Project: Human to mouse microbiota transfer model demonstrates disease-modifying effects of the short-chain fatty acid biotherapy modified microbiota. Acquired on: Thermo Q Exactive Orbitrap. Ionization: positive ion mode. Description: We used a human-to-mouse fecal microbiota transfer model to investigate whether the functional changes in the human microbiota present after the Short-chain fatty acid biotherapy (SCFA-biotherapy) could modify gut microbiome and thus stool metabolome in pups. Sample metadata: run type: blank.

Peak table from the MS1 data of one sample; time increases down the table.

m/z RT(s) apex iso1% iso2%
236.922 741 8.7e4 - -
150.027 742 1.1e5 - -
158.097 742 1.1e5 - -
703.502 742 9.1e4 - -
123.103 743 1.8e5 - -
452.357 743 1.4e5 - -
86.060 743 1.2e5 - -
348.774 743 9.9e4 - -
121.973 743 9.8e4 - -
123.097 744 3.1e5 - -
211.181 744 3.1e5 - -
760.791 744 1.3e5 - -
654.829 745 3.6e5 - -
1021.757 745 1.0e5 - -
472.379 745 1.0e5 - -
233.139 745 9.1e4 - -
193.096 745 8.5e4 - -
116.002 745 8.4e4 - -
168.088 745 2.0e5 - -
172.097 745 1.3e5 - -
475.292 745 1.1e5 - -
187.145 745 1.1e5 - -
171.102 745 9.9e4 - -
411.156 745 9.1e4 - -
140.997 745 8.4e4 - -
1030.777 746 1.8e5 - -
212.140 746 1.5e5 - -
926.786 746 1.3e5 - -
197.129 746 1.1e5 - -
254.125 746 1.1e5 - -
679.572 746 9.9e4 - -
297.922 746 9.3e4 - -
120.066 746 8.9e4 - -
128.936 747 3.4e5 - -
342.265 747 1.7e5 - -
277.731 747 1.3e5 - -
246.134 747 1.2e5 - -
296.233 747 1.1e5 - -
224.176 747 1.0e5 - -
1074.741 747 9.5e4 - -
